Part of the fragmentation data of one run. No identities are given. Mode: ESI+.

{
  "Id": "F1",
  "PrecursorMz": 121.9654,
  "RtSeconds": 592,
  "mzs": [108.0669,121.9646],
  "intensities": [0.06,1.00]
}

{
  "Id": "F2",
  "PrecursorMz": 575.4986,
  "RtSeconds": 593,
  "mzs": [101.0673,146.9084,158.9664,190.0193,191.0133,200.9558,208.8947,216.9232,268.9685,272.8921,279.1917,284.8994,321.9196,336.9279,337.1028,368.9939,378.7805,394.2656,420.2642,439.0555,440.9653,469.3162,505.9753,509.2711,530.9507,573.3546,573.5144,575.5016],
  "intensities": [0.08,0.06,0.06,0.07,0.17,0.08,0.08,0.16,0.09,0.07,0.06,0.06,0.07,0.15,0.06,0.07,0.06,0.10,0.06,0.06,0.06,0.06,0.07,0.07,0.08,0.27,0.09,1.00]
}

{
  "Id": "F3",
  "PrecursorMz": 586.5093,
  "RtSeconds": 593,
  "mzs": [80.9500,101.0723,123.1068,126.0278,135.1204,170.0340,177.1518,184.8965,200.9523,206.1447,216.9189,226.9503,229.0344,233.0826,244.9247,266.2691,301.9920,352.8871,353.7999,393.1799,420.8994,496.8902,537.2322,542.1194,546.9821,582.8565,583.4016,586.5118],
  "intensities": [0.23,0.17,0.17,0.25,0.17,0.22,0.17,0.21,0.17,0.20,0.39,0.50,0.24,0.28,0.26,0.19,0.24,0.23,0.23,0.19,0.20,0.24,0.19,0.21,0.20,0.25,0.18,1.00]
}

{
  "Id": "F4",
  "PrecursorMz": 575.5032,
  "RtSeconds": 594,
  "mzs": [80.9499,117.0872,158.9628,170.0184,172.0148,200.8926,200.9502,201.9538,205.0811,216.9234,226.9508,229.0787,232.9965,268.9581,270.9689,295.8884,336.9301,392.8689,408.9549,410.9062,505.9980,510.9757,572.3151,572.4715,573.2998,573.3719,573.5508,575.4963],
  "intensities": [0.08,0.07,0.09,0.06,0.07,0.08,0.12,0.06,0.06,0.16,0.24,0.08,0.07,0.07,0.07,0.11,0.24,0.08,0.12,0.06,0.09,0.06,0.07,0.07,0.09,0.08,0.10,1.00]
}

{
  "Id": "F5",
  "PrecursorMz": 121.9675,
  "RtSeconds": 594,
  "mzs": [82.0649,83.0625,121.9655],
  "intensities": [0.12,0.09,1.00]
}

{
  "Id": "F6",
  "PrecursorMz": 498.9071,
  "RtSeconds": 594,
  "mzs": [87.0441,90.9758,101.0685,124.0897,132.9602,147.0157,158.9628,158.9887,226.9526,239.1082,267.1519,294.9424,296.8386,296.9861,304.8676,327.8984,328.9469,333.0043,362.9329,377.3467,430.8728,476.4243,488.7949,495.5800,496.3332,496.8297,497.3057,497.3669],
  "intensities": [0.06,0.32,0.06,0.06,0.07,0.06,0.33,0.07,1.00,0.06,0.06,0.09,0.06,0.05,0.05,0.07,0.07,0.06,0.21,0.06,0.06,0.07,0.08,0.08,0.08,0.08,0.06,0.12]
}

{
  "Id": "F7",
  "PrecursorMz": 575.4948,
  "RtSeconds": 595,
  "mzs": [82.9488,148.9397,158.9662,195.9729,200.9459,221.1144,226.9533,228.9618,233.0428,270.9780,304.9717,333.2727,336.8878,336.9242,340.7820,373.2001,374.9506,394.9839,461.9626,485.3057,507.9688,510.9991,530.9589,557.4667,561.2924,572.5839,573.3633,575.4994],
  "intensities": [0.07,0.07,0.15,0.08,0.06,0.08,0.17,0.08,0.09,0.26,0.10,0.09,0.08,0.09,0.07,0.09,0.07,0.09,0.09,0.07,0.08,0.09,0.11,0.07,0.07,0.07,0.34,1.00]
}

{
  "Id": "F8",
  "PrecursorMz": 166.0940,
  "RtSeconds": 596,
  "mzs": [81.0427,83.0634,84.0461,85.0396,106.0615,108.0042,124.0876,125.0741,125.0870,129.0081,129.0683,148.0879,148.9689,149.0754],
  "intensities": [0.05,0.06,0.05,0.06,0.05,0.04,1.00,0.08,0.13,0.04,0.04,0.12,0.06,0.03]
}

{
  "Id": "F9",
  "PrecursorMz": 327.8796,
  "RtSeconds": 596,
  "mzs": [90.9777,91.9805,158.9649,181.0825,184.8902,190.0198,190.8996,261.8961,266.8842,286.9905,308.9142],
  "intensities": [1.00,0.06,0.38,0.03,0.03,0.08,0.06,0.06,0.03,0.04,0.03]
}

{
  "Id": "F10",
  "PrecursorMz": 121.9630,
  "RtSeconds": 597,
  "mzs": [82.0685,107.0614,108.0728,121.9670],
  "intensities": [0.08,0.09,0.10,1.00]
}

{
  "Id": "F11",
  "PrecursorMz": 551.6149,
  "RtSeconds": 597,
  "mzs": [80.9489,90.9769,101.0675,147.0140,158.9609,184.8888,197.0617,205.1583,216.9244,226.9458,251.0078,280.8940,296.3235,298.3452,299.3470,314.8916,322.8764,352.9063,412.9124,414.3433,416.2633,417.9999,426.0556,481.0060,482.2134,501.0238,516.5075,532.5522],
  "intensities": [0.23,0.20,0.07,0.12,0.13,0.14,0.06,0.07,0.11,0.09,0.07,0.06,0.06,1.00,0.07,0.08,0.06,0.10,0.06,0.09,0.07,0.06,0.08,0.08,0.10,0.08,0.06,0.08]
}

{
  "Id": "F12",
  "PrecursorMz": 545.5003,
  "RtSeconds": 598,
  "mzs": [80.9494,90.9453,125.0180,158.9607,172.9820,226.9502,234.0213,243.9416,263.2421,270.9766,279.1204,290.1779,290.9648,294.3487,295.9020,346.2498,398.1559,406.9284,413.2078,429.2881,429.8139,430.8272,464.9550,478.9902,480.9211,498.1860,543.5457,545.5032],
  "intensities": [0.12,0.10,0.09,0.09,0.09,0.50,0.11,0.12,0.09,0.09,0.09,0.10,0.09,0.10,0.11,0.10,0.10,0.12,0.09,0.10,0.10,0.09,0.09,0.24,0.10,0.09,0.18,1.00]
}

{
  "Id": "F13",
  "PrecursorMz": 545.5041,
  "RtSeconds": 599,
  "mzs": [107.9654,148.9366,174.0119,193.0810,194.0204,201.0314,243.9271,244.0279,244.1152,263.9539,280.0297,298.3466,307.8663,333.3306,352.7936,353.1764,354.9046,376.9852,380.0219,408.9530,464.9979,481.2239,484.2687,486.2328,498.8618,543.3155,543.3753,545.4984],
  "intensities": [0.14,0.14,0.14,0.15,0.18,0.20,0.22,0.17,0.13,0.26,0.14,0.34,0.14,0.14,0.14,0.14,0.17,0.13,0.14,0.15,0.17,0.19,0.15,0.17,0.14,0.15,0.14,1.00]
}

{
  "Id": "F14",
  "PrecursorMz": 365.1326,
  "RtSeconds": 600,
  "mzs": [90.9266,90.9770,101.0534,105.0026,158.9439,158.9659,161.0159,184.8908,198.9880,199.9931,226.9514,227.9530,228.9588,243.1001,246.2436,247.0715,252.8737,295.9649,299.1165,347.2787,363.2082,363.2415,363.2922,365.1339],
  "intensities": [0.09,1.00,0.08,0.15,0.06,0.80,0.11,0.06,0.07,0.09,0.93,0.05,0.07,0.06,0.05,0.04,0.05,0.06,0.05,0.08,0.07,0.05,0.06,0.49]
}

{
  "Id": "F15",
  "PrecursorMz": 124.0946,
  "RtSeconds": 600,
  "mzs": [83.0633],
  "intensities": [1.00]
}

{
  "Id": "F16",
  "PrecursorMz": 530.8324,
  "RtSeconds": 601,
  "mzs": [87.9764,90.9776,132.9655,152.9597,158.9649,173.9954,195.9623,224.9859,226.9481,227.9444,227.9575,241.1132,247.0081,247.9564,253.0586,256.9567,262.8860,263.9752,301.1470,309.1665,342.7269,362.9366,396.8784,432.9711,436.9567,461.9852,483.0306,489.0017],
  "intensities": [0.03,0.13,0.04,0.04,0.33,0.04,0.05,0.04,1.00,0.05,0.06,0.05,0.03,0.04,0.04,0.04,0.04,0.05,0.04,0.04,0.05,0.05,0.04,0.04,0.05,0.05,0.05,0.04]
}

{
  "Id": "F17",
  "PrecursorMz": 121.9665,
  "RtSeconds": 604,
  "mzs": [121.0777,121.9666,122.0710,122.0970],
  "intensities": [0.06,1.00,0.12,0.37]
}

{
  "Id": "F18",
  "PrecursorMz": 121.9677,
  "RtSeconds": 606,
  "mzs": [83.0598,103.9593,121.9655],
  "intensities": [0.04,0.02,1.00]
}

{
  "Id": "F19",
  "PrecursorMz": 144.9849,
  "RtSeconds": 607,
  "mzs": [121.9659,131.9602,144.9816],
  "intensities": [1.00,0.11,0.16]
}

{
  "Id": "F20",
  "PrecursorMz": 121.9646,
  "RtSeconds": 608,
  "mzs": [82.0644,121.9665],
  "intensities": [0.17,1.00]
}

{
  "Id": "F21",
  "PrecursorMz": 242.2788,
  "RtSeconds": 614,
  "mzs": [80.9480,82.9444,87.9779,90.9782,113.1351,195.9682,202.1097,213.9788,224.1594],
  "intensities": [0.28,0.22,0.31,1.00,0.25,0.28,0.37,0.37,0.27]
}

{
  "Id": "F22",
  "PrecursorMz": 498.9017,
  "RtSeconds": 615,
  "mzs": [87.0400,90.9779,101.0738,104.0131,129.9826,135.0054,158.9651,159.9677,184.8837,191.0957,197.0563,226.8512,226.9521,227.9558,228.9640,263.9710,294.9352,340.0237,359.9792,361.1459,362.8592,362.9316,418.9096,430.9010,478.9687,496.3497,496.5693,497.2614],
  "intensities": [0.04,0.40,0.11,0.04,0.06,0.04,0.28,0.06,0.04,0.05,0.06,0.08,1.00,0.04,0.05,0.04,0.04,0.05,0.04,0.05,0.04,0.12,0.06,0.08,0.05,0.07,0.05,0.08]
}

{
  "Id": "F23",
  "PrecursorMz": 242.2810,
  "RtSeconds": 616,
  "mzs": [106.9512,135.0883,136.0246,158.9687,184.9048,184.9834,186.0866,197.9891,200.0808,200.1154,202.1159,219.0013,242.2836],
  "intensities": [0.04,0.02,0.03,0.02,0.03,0.02,0.02,0.03,0.03,0.02,0.03,0.04,1.00]
}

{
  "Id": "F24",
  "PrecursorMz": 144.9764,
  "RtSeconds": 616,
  "mzs": [121.9659,122.9716,131.9614],
  "intensities": [1.00,0.03,0.13]
}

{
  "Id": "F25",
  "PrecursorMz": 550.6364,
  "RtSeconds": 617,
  "mzs": [81.0331,99.1189,135.1140,148.0376,158.9659,181.0823,184.8923,216.9236,218.9173,233.1557,243.9388,270.9792,276.0235,296.3336,298.3474,299.3278,310.1344,314.1328,337.1273,350.9920,365.1339,379.9254,491.2941,512.9915,522.0936,530.5236,542.2764,550.6300],
  "intensities": [0.01,0.01,0.01,0.01,0.01,0.01,0.01,0.01,0.01,0.01,0.01,0.01,0.01,0.01,0.09,0.01,0.01,0.01,0.01,0.01,0.01,0.01,0.01,0.01,0.01,0.01,0.01,1.00]
}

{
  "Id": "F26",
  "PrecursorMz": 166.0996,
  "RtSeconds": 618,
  "mzs": [108.0675,121.0778,121.9784,124.0254,124.0870,125.0714,125.0944,125.1108,132.0683,148.0806,149.0635,149.1023,166.0983],
  "intensities": [0.03,0.04,0.05,0.08,1.00,0.08,0.06,0.04,0.04,0.04,0.05,0.05,0.75]
}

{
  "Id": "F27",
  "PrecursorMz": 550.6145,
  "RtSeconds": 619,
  "mzs": [107.9682,133.0708,170.0321,226.9515,227.9483,231.0593,238.0218,261.0127,267.0587,283.2584,298.2848,298.3475,299.0055,300.2978,320.2049,343.2198,371.2472,378.7480,387.0777,412.8341,421.2407,432.0387,510.0096,512.9104,547.3801,548.3937,548.5576,548.9796],
  "intensities": [0.11,0.14,0.11,0.14,0.11,0.13,0.15,0.13,0.11,0.17,0.14,1.00,0.13,0.14,0.14,0.12,0.12,0.12,0.11,0.10,0.11,0.13,0.10,0.10,0.15,0.21,0.20,0.12]
}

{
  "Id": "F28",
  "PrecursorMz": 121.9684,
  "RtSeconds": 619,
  "mzs": [80.9397,83.0587,95.0636,98.9484,121.9663],
  "intensities": [0.05,0.06,0.06,0.04,1.00]
}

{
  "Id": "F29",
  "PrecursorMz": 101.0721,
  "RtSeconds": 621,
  "mzs": [82.9379,83.0856,84.0771,101.0723],
  "intensities": [0.04,0.11,0.05,1.00]
}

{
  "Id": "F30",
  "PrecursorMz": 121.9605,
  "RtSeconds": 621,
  "mzs": [82.0668],
  "intensities": [1.00]
}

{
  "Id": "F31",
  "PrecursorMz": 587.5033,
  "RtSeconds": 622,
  "mzs": [87.0463,90.9643,99.1140,109.0984,163.0039,200.9572,207.1370,213.9530,216.9189,222.9840,226.9501,239.9772,251.1330,253.1662,268.9526,269.0735,283.2867,284.9634,287.0557,315.9671,319.0142,326.9578,369.1418,386.9702,496.8834,546.9825,555.8716,587.5093],
  "intensities": [0.06,0.06,0.05,0.05,0.11,0.07,0.05,0.05,0.13,0.06,0.08,0.07,0.07,0.07,0.07,0.06,0.06,0.05,0.05,0.05,0.07,0.07,0.05,0.08,0.05,0.07,0.05,1.00]
}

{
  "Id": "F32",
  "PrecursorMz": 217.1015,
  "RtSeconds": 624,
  "mzs": [80.9491,90.9580,90.9755,163.0787,170.9624,176.1185,177.1141,198.1799],
  "intensities": [0.68,0.16,1.00,0.14,0.14,0.13,0.14,0.18]
}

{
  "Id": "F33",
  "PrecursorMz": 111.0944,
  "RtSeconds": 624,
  "mzs": [97.0070,98.1008,106.0141,111.0913],
  "intensities": [0.11,0.07,0.09,1.00]
}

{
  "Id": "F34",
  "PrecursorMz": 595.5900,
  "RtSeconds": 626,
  "mzs": [90.9868,115.9706,145.0837,158.9633,190.0212,195.9661,200.9466,226.9497,229.0104,235.9645,258.0102,258.9997,288.9467,294.9333,322.0063,331.9453,362.9245,368.9521,386.9645,460.8741,476.9215,504.9238,505.9307,506.9143,593.0437,593.3036,593.4253,595.5894],
  "intensities": [0.16,0.11,0.10,0.15,0.12,0.16,0.10,0.89,0.10,0.10,0.10,0.11,0.12,0.18,0.10,0.11,0.31,0.19,0.27,0.12,0.13,1.00,0.18,0.11,0.10,0.17,0.17,0.13]
}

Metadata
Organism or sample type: Homo sapiens
MS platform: impact
Material: feces
Method: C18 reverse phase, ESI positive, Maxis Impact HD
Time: day 12
Extract: ethanol-water (9:1)
Clinical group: healthy
Dataset: Malawi Legume Study
MassIVE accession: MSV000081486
